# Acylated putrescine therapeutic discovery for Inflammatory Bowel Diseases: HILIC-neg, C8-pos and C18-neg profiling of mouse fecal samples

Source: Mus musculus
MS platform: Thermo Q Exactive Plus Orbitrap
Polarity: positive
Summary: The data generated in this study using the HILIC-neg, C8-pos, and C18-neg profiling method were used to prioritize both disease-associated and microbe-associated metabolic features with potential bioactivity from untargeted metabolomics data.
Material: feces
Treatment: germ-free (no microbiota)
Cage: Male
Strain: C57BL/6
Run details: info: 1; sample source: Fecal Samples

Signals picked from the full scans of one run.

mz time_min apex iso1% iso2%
828.597 7.72 2.6e5 - -
721.198 7.73 9.8e5 143 -
603.944 7.73 5.4e5 90 -
447.382 7.73 3.2e5 - -
800.250 7.73 2.3e5 - -
706.523 7.73 1.3e6 32 -
604.195 7.73 6.6e5 - -
545.658 7.73 6.1e5 - -
545.407 7.73 4.4e5 - -
534.902 7.73 3.4e5 - -
813.922 7.73 3.2e5 56 -
593.188 7.74 7.2e5 - -
750.711 7.74 6.7e5 61 21
451.333 7.74 6.1e5 36 14
614.950 7.74 4.8e5 - -
1041.675 7.74 3.9e5 38 -
615.703 7.74 2.5e5 - -
707.860 7.74 2.4e5 - -
847.729 7.74 6.4e5 63 -
648.441 7.74 5.2e5 47 -
714.550 7.74 2.5e5 39 -
1028.755 7.74 2.4e5 - -
696.664 7.74 2.1e5 45 -
799.247 7.75 4.9e5 - -
443.409 7.75 2.2e5 - -
592.937 7.75 6.0e5 21 -
662.731 7.75 2.7e5 62 -
1051.269 7.75 2.4e5 - -
1029.256 7.75 3.0e5 - -
604.696 7.75 2.6e5 - -
707.191 7.76 8.7e5 - -
784.572 7.76 5.9e5 121 -
523.645 7.76 3.2e5 - -
772.693 7.76 2.2e5 58 -
444.440 7.76 7.0e5 34 -
799.581 7.76 5.8e5 73 -
534.652 7.76 5.2e5 - -
534.401 7.76 3.7e5 - -
427.414 7.76 3.7e5 30 -
673.738 7.76 3.1e5 - -
651.975 7.76 3.0e5 - -
673.988 7.76 2.5e5 - -
523.896 7.76 2.4e5 - -
1050.767 7.76 2.1e5 - -
592.494 7.76 2.0e5 37 -
449.396 7.77 1.2e6 31 -
582.432 7.77 5.7e5 - -
593.439 7.77 5.5e5 - -
593.690 7.77 3.0e5 - -
507.401 7.77 2.4e5 35 -
662.982 7.77 2.3e5 - -
862.954 7.77 2.1e5 - -
785.575 7.78 2.7e5 - -
582.181 7.79 7.2e5 - -
770.565 7.79 6.1e5 - -
589.446 7.79 5.1e5 44 -
651.474 7.79 2.4e5 - -
651.724 7.79 3.3e5 54 -
523.394 7.79 2.7e5 - -
769.896 7.80 6.1e5 51 -
581.931 7.80 4.9e5 - -
465.370 7.80 3.3e5 41 -
1007.243 7.80 3.1e5 - -
678.175 7.80 4.6e5 - -
677.841 7.81 9.9e5 - -
755.555 7.81 9.3e5 78 -
770.230 7.81 8.0e5 - -
878.618 7.81 5.0e5 - -
640.467 7.81 3.2e5 - -
582.683 7.81 2.4e5 - -
900.600 7.81 2.2e5 48 -
640.718 7.82 5.0e5 - -
1006.741 7.82 2.6e5 72 -
571.175 7.82 6.7e5 43 -
833.269 7.82 2.8e5 128 -
570.924 7.83 5.7e5 75 -
409.346 7.83 2.5e5 - -
755.220 7.83 7.5e5 47 -
640.969 7.83 3.6e5 - -
879.621 7.83 2.8e5 - -
657.506 7.83 2.8e5 - -
848.279 7.83 2.4e5 77 -
559.918 7.84 5.0e5 - -
985.230 7.84 5.9e5 68 -
629.711 7.84 5.5e5 - -
718.581 7.84 9.8e5 45 11
741.214 7.84 8.1e5 - -
740.565 7.84 6.1e5 49 18
629.460 7.84 4.0e5 104 -
740.879 7.85 1.3e6 16 -
522.596 7.85 6.5e5 43 -
560.168 7.85 5.5e5 - -
425.398 7.85 3.0e5 - -
663.834 7.85 2.6e5 - -
474.451 7.85 2.5e5 - -
833.938 7.85 2.5e5 - -
641.219 7.85 2.3e5 - -
449.374 7.85 6.0e5 33 -
984.728 7.85 5.5e5 - -
560.419 7.86 4.2e5 - -
